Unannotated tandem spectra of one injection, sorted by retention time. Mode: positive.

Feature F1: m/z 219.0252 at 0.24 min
faint (below 10%) at m/z 81.0285 / 82.0598 / 97.0230 / 101.0028 / 115.0332 / 137.0275 / 148.0510 / 149.0346 / 153.0899 / 155.0267 / 156.0970 / 157.0301 / 158.0676 / 159.0813 / 160.0953 / 170.0354 / 173.0398 / 184.1313 / 186.9945 / 191.0309 / 195.0100 / 197.0338 / 197.0933 / 199.0463 / 200.0467 / 200.0858 / 202.0906 / 202.1436 / 204.0530 / 206.0158 / 206.0764 / 209.0405 / 211.1152 / 217.1264.
moderate (10-50%) at m/z 196.0996.
intense (above 50% of base peak) at m/z 219.0252.

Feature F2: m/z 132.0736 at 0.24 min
faint (below 10%) at m/z 81.0311 / 86.0287 / 86.0676 / 88.0356 / 90.0901 / 98.0659 / 101.0227 / 108.0776 / 114.0669 / 114.0880 / 115.0857 / 122.0088 / 124.0364.
moderate (10-50%) at m/z 90.0505.
intense (above 50% of base peak) at m/z 132.0735.

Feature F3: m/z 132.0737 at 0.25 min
faint (below 10%) at m/z 86.0518 / 87.0501 / 98.0095 / 113.0742 / 114.0634 / 115.0468 / 130.0844.
moderate (10-50%) at m/z 90.0498 / 114.0880.
intense (above 50% of base peak) at m/z 132.0739.

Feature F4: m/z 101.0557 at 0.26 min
faint (below 10%) at m/z 82.0610.
intense (above 50% of base peak) at m/z 83.0428 / 101.0562.

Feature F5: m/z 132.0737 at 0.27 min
faint (below 10%) at m/z 87.0212 / 97.0243 / 98.9972 / 114.0972 / 115.0449 / 115.0878.
moderate (10-50%) at m/z 90.0499.
intense (above 50% of base peak) at m/z 132.0749.

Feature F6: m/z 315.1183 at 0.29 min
faint (below 10%) at m/z 87.0498 / 101.0162 / 105.0265 / 112.9957 / 173.0402 / 186.0859 / 197.1103 / 204.0511 / 209.1150 / 215.9272 / 221.1913 / 223.0240 / 250.0916 / 254.9937 / 257.8022 / 265.0327 / 293.0854 / 306.0804.
moderate (10-50%) at m/z 150.0595 / 313.1478.
intense (above 50% of base peak) at m/z 149.0577.

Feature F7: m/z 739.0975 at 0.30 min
faint (below 10%) at m/z 100.0695 / 101.0556 / 102.0585 / 114.0611 / 115.0671 / 118.0520 / 201.0312 / 288.9308 / 499.0414 / 542.4256 / 543.5360 / 544.0491 / 560.9510 / 562.0618 / 621.9619 / 623.0217 / 623.0645 / 644.1013 / 686.8608.
moderate (10-50%) at m/z 116.0685 / 622.0258.
intense (above 50% of base peak) at m/z 118.0825.

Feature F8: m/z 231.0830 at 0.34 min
faint (below 10%) at m/z 105.0294 / 125.0379 / 151.0366 / 153.0612 / 157.0647 / 159.0093 / 168.1125 / 179.0040 / 185.0869 / 187.9571 / 188.1348 / 196.0719 / 196.0901 / 198.0191 / 199.0983 / 200.1250 / 201.9785 / 203.8870 / 204.1285 / 215.0875 / 229.1651.
moderate (10-50%) at m/z 174.0771 / 184.1052.
intense (above 50% of base peak) at m/z 231.0837.

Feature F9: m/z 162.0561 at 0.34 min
faint (below 10%) at m/z 89.0169 / 90.9423 / 109.0554 / 115.0339 / 120.0747 / 127.0360 / 133.9880 / 136.9825 / 144.0787 / 144.1165 / 145.0292 / 149.0115 / 152.9797.
moderate (10-50%) at m/z 116.0497 / 120.0064 / 154.0165.
intense (above 50% of base peak) at m/z 162.0566.

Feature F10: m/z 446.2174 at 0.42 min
faint (below 10%) at m/z 99.1081 / 147.1133 / 186.9666 / 188.0618 / 296.8859 / 297.9461 / 302.1736 / 309.6851 / 322.0964 / 332.9585 / 334.8718 / 335.0978 / 348.1127 / 350.8958 / 371.9170 / 389.0194 / 390.0694 / 392.1257 / 403.4821 / 418.0226 / 425.8447 / 427.8574 / 430.3024 / 436.6925.
moderate (10-50%) at m/z 86.0941 / 133.1018 / 135.0874 / 149.0594 / 443.8308.
intense (above 50% of base peak) at m/z 132.1002.

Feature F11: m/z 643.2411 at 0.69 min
faint (below 10%) at m/z 333.9680 / 427.1635 / 431.2387 / 451.1591 / 541.9944 / 545.1012 / 560.9291 / 582.0436 / 641.5031.
moderate (10-50%) at m/z 185.0455 / 330.0977 / 338.1071 / 359.8196 / 388.9509 / 408.9377 / 459.0930 / 500.7543 / 528.1052 / 539.9904 / 546.0688 / 548.3533 / 588.9299 / 596.1857 / 602.0005 / 608.9774.
intense (above 50% of base peak) at m/z 643.2449.

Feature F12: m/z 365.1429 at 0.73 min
moderate (10-50%) at m/z 219.0449.
intense (above 50% of base peak) at m/z 191.0253 / 252.0864 / 281.1411 / 340.9077 / 363.1860.

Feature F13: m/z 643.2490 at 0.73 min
faint (below 10%) at m/z 244.9290 / 304.9515 / 337.0887 / 419.0028 / 454.9769 / 482.7351 / 520.9338 / 600.0906 / 605.0314.
moderate (10-50%) at m/z 147.0255 / 330.1008 / 424.1492 / 452.9880 / 475.4460 / 482.9883 / 499.7505 / 586.1560 / 622.0159 / 641.5015.
intense (above 50% of base peak) at m/z 643.2464.

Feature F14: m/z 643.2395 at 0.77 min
moderate (10-50%) at m/z 144.0715 / 237.0831 / 325.9803 / 330.1038 / 365.0980 / 443.0416 / 476.1214 / 498.2296 / 502.9192 / 518.7520 / 548.8303 / 550.7485 / 553.5352 / 554.5850 / 567.8607 / 585.0566 / 602.0100 / 640.9979.
intense (above 50% of base peak) at m/z 643.2422.

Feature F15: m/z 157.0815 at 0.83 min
faint (below 10%) at m/z 87.0579 / 101.9369 / 106.9850 / 112.1035 / 128.9422 / 133.9452 / 134.9883 / 140.9519 / 151.9745 / 153.9497.
moderate (10-50%) at m/z 125.0012.
intense (above 50% of base peak) at m/z 157.0797.

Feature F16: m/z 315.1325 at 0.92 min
faint (below 10%) at m/z 161.0039 / 174.0565 / 214.9579 / 274.1272 / 276.0724 / 287.1143 / 296.9147 / 313.0824.
moderate (10-50%) at m/z 105.0310 / 150.0625.
intense (above 50% of base peak) at m/z 149.0574.

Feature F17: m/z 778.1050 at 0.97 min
faint (below 10%) at m/z 171.1084 / 336.9282 / 589.0582 / 723.0197 / 756.9238.
moderate (10-50%) at m/z 158.0862 / 644.0145.
intense (above 50% of base peak) at m/z 157.0811.

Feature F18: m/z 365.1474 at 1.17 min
moderate (10-50%) at m/z 227.9480 / 303.1172 / 308.9904 / 323.2221 / 341.8771 / 347.3381 / 361.3531 / 363.2651.
intense (above 50% of base peak) at m/z 150.9447 / 202.9756 / 278.9063 / 288.9373 / 302.9346 / 310.0852.

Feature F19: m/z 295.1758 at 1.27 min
faint (below 10%) at m/z 101.0527 / 113.0668 / 151.0710 / 158.9563 / 165.0530 / 181.0359 / 189.0371 / 232.9268 / 234.0771 / 235.1429 / 236.0581 / 255.0390 / 261.1237 / 272.8776.
moderate (10-50%) at m/z 206.1200 / 218.1145 / 293.2076.
intense (above 50% of base peak) at m/z 295.1764.

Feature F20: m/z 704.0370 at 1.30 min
faint (below 10%) at m/z 84.0714 / 233.0725 / 285.0660 / 322.8820 / 336.9486 / 374.9834 / 376.0904 / 389.1967 / 406.8978 / 427.0795 / 490.7879 / 559.4008 / 602.0178 / 602.8070 / 615.7708 / 643.0236 / 657.9769 / 686.8069.
moderate (10-50%) at m/z 645.0150.
intense (above 50% of base peak) at m/z 644.0106.

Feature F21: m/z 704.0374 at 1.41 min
faint (below 10%) at m/z 80.9413 / 83.0146 / 365.1339 / 366.1396 / 398.8803 / 468.8688 / 505.0548 / 523.9597 / 564.4063 / 582.0179 / 583.9541 / 641.4969 / 646.0057.
moderate (10-50%) at m/z 645.0208.
intense (above 50% of base peak) at m/z 644.0134.

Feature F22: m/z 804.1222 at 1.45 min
faint (below 10%) at m/z 353.0766 / 423.8273 / 609.9683 / 720.9911.
moderate (10-50%) at m/z 184.1027 / 644.0088.
intense (above 50% of base peak) at m/z 183.0987.

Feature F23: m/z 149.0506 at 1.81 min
moderate (10-50%) at m/z 117.0352.
intense (above 50% of base peak) at m/z 105.0314 / 131.9986 / 137.0232.

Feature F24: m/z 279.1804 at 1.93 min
faint (below 10%) at m/z 99.0392 / 145.0171 / 177.1055 / 217.2015 / 221.0906 / 221.1219 / 232.9193 / 233.1336 / 250.9400 / 254.9424 / 255.9581 / 261.8878 / 262.1006 / 262.1859 / 272.9184 / 275.8934 / 277.0934.
moderate (10-50%) at m/z 220.1325 / 262.1479.
intense (above 50% of base peak) at m/z 279.1804.

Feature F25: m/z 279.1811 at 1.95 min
faint (below 10%) at m/z 114.1010 / 154.1017 / 164.9201 / 190.9431 / 236.9061 / 237.9288 / 244.1694 / 254.9415 / 258.0175 / 262.1249 / 263.1666 / 264.1215.
moderate (10-50%) at m/z 220.1292 / 262.1582.
intense (above 50% of base peak) at m/z 279.1825.

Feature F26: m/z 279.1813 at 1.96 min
faint (below 10%) at m/z 158.9833 / 204.9372 / 218.9788 / 219.1464 / 220.0927 / 221.1378 / 229.0736 / 231.0747 / 232.8637 / 235.1452 / 235.1690 / 236.1595 / 249.9558 / 254.9844 / 262.1606 / 269.9075.
moderate (10-50%) at m/z 220.1353.
intense (above 50% of base peak) at m/z 279.1795.

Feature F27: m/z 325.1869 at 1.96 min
faint (below 10%) at m/z 86.0910 / 114.0695 / 145.0120 / 163.0576 / 192.0199 / 208.0460 / 236.1255 / 237.0223 / 249.0773 / 254.8858 / 256.8966 / 268.9057 / 275.1165 / 277.1030 / 278.8640 / 302.9112 / 309.7316 / 317.9241 / 323.1759.
moderate (10-50%) at m/z 113.0662 / 137.0590 / 248.1265 / 323.0893.
intense (above 50% of base peak) at m/z 325.1868.

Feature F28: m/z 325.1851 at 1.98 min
faint (below 10%) at m/z 113.0672 / 129.1288 / 150.9907 / 196.9482 / 199.0842 / 200.9661 / 265.1546 / 277.0926 / 277.1451 / 288.0431 / 293.0522 / 293.1766 / 300.8588 / 307.1775 / 308.1013 / 308.1769.
moderate (10-50%) at m/z 248.1189.
intense (above 50% of base peak) at m/z 325.1868.

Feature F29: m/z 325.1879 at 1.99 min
faint (below 10%) at m/z 105.0280 / 175.1174 / 180.1007 / 183.0790 / 193.0346 / 195.0710 / 213.1287 / 215.0021 / 233.0719 / 236.0984 / 247.1238 / 248.1238 / 250.9835 / 260.9729 / 276.1584 / 277.0817 / 280.9210 / 282.0612 / 283.0318 / 284.9305 / 285.0425 / 289.0794 / 295.1183 / 297.0377 / 299.1417 / 306.1433 / 308.1489 / 310.1316 / 310.1648 / 313.0925 / 318.2101 / 323.1498.
moderate (10-50%) at m/z 188.2399 / 300.9464 / 307.1843.
intense (above 50% of base peak) at m/z 325.1862.

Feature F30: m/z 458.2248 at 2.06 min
faint (below 10%) at m/z 189.1528 / 196.0781 / 208.9684 / 224.0687 / 225.0643 / 225.1055 / 240.1830 / 251.0438 / 252.0927 / 271.1117 / 310.0106 / 334.8867 / 339.1420 / 343.2108 / 355.2409 / 356.1981 / 364.0096 / 366.1660 / 384.1805 / 408.8705 / 413.2270 / 413.6766 / 419.1652 / 455.1932 / 455.2384 / 456.1082 / 456.2295.
moderate (10-50%) at m/z 183.1485 / 211.1440 / 270.1118 / 286.1765 / 287.1716 / 337.1854 / 355.1955 / 383.1961.
intense (above 50% of base peak) at m/z 458.2249.

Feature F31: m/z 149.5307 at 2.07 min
moderate (10-50%) at m/z 130.0061.
intense (above 50% of base peak) at m/z 105.0312 / 131.9990.

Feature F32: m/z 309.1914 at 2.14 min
faint (below 10%) at m/z 178.0912 / 179.0700 / 189.0095 / 225.0269 / 250.1398 / 267.1673.
moderate (10-50%) at m/z 130.0818 / 137.0551 / 249.1597 / 251.1463 / 258.8674 / 292.1636.
intense (above 50% of base peak) at m/z 309.1919.

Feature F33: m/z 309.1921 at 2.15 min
faint (below 10%) at m/z 115.1016 / 130.0815 / 140.9705 / 141.0444 / 145.1325 / 161.1075 / 176.9670 / 179.0679 / 189.0661 / 191.0836 / 209.1141 / 211.0031 / 216.1013 / 217.0288 / 225.0463 / 239.0394 / 241.1081 / 251.1510 / 260.0903 / 266.9772 / 275.1440 / 298.1310 / 299.1187 / 299.1467 / 307.1350 / 307.1590 / 307.1892.
moderate (10-50%) at m/z 157.1279 / 250.1129 / 250.1443 / 292.1603 / 294.9427.
intense (above 50% of base peak) at m/z 309.1909.

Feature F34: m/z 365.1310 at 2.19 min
faint (below 10%) at m/z 139.1087 / 168.0583 / 180.1251 / 189.0380 / 204.0488 / 219.0180 / 229.0802 / 233.0737 / 258.9775 / 277.0996 / 287.2473 / 303.1239 / 317.0552 / 319.0080 / 322.1594 / 339.1075 / 356.6653.
moderate (10-50%) at m/z 321.1182.
intense (above 50% of base peak) at m/z 365.1365.

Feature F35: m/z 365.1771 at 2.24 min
moderate (10-50%) at m/z 84.0736 / 116.0302 / 124.0841 / 153.0893 / 165.0675 / 188.0532 / 195.1261 / 201.1052 / 219.0176 / 219.1096 / 236.0475 / 241.0515 / 242.0653 / 243.1079 / 260.1427 / 270.0786 / 283.0577 / 285.0652 / 294.0803 / 313.0593 / 321.0482 / 321.1303 / 341.2342 / 344.0582 / 346.1266 / 349.1900 / 363.0812 / 363.1839.
intense (above 50% of base peak) at m/z 185.0803 / 347.1611 / 365.1743.

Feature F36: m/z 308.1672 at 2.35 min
faint (below 10%) at m/z 109.0241 / 113.0691 / 114.0515 / 115.0522 / 133.0980 / 147.1203 / 182.0237 / 200.0863 / 207.0606 / 215.0655 / 217.0434 / 218.0495 / 231.1014 / 238.0349 / 249.9884 / 257.7595 / 262.1110 / 263.1458 / 266.0774 / 271.0950 / 272.1026 / 285.0114 / 290.1055 / 290.1899 / 293.0216 / 296.0968 / 296.1496 / 305.0421.
moderate (10-50%) at m/z 161.0601.
intense (above 50% of base peak) at m/z 308.1688.

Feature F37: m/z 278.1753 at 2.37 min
faint (below 10%) at m/z 97.0709 / 107.0467 / 123.0542 / 131.1266 / 147.0396 / 152.9467 / 162.1121 / 165.1253 / 167.0683 / 175.0749 / 185.0705 / 187.9658 / 189.0087 / 199.1094 / 201.1360 / 204.0980 / 206.1450 / 215.0374 / 216.9635 / 225.0835 / 234.0410 / 248.1476 / 249.0135 / 249.1105 / 249.1522 / 259.1258 / 261.1132 / 262.1321 / 268.7575 / 269.1230 / 269.1635 / 270.1765 / 271.9685.
moderate (10-50%) at m/z 114.1003.
intense (above 50% of base peak) at m/z 278.1747.

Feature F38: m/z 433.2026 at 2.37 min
faint (below 10%) at m/z 79.0132 / 90.0520 / 125.0623 / 132.0557 / 136.0762 / 181.0485 / 186.0730 / 205.0916 / 254.1512 / 255.1353 / 260.1661 / 264.1442 / 267.0475 / 285.0660 / 291.1087 / 294.0929 / 299.1471 / 323.0775 / 323.3779 / 343.0354 / 346.8470 / 349.0424 / 352.1485 / 366.0930 / 369.0833 / 371.1291 / 381.1558 / 386.1371 / 390.1765 / 393.0239 / 398.0447 / 417.0729 / 419.9647 / 421.1716.
intense (above 50% of base peak) at m/z 433.2035.

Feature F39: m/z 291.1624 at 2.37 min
moderate (10-50%) at m/z 107.0415 / 113.0943 / 114.1011 / 115.0964 / 118.0825 / 131.1230 / 132.0980 / 161.0923 / 172.0891 / 181.0587 / 191.0836 / 197.0105 / 201.1338 / 210.1460 / 213.1176 / 217.0670 / 226.0564 / 226.1114 / 228.9877 / 231.1144 / 233.7345 / 246.1798 / 253.1155 / 257.0003 / 264.1425 / 265.0840 / 272.1706 / 275.0877.
intense (above 50% of base peak) at m/z 139.0414 / 149.0539 / 291.1620.

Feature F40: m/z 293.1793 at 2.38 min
faint (below 10%) at m/z 107.0435 / 113.1128 / 118.0792 / 131.1246 / 132.1320 / 133.0619 / 139.0367 / 153.0498 / 154.0896 / 179.0786 / 191.0674 / 191.1174 / 196.0511 / 219.0668 / 223.0799 / 231.1611 / 235.1829 / 237.0695 / 237.0913 / 247.0406 / 255.0995 / 257.0743 / 262.2854 / 264.1514 / 264.2181 / 276.0923 / 276.1583 / 279.0131 / 281.0758 / 285.1790 / 291.1522.
moderate (10-50%) at m/z 214.1179.
intense (above 50% of base peak) at m/z 293.1779.

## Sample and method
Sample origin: Homo sapiens
Instrument: maXis
Material: feces
Clinical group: healthy
Project: DrugMetabolism
MassIVE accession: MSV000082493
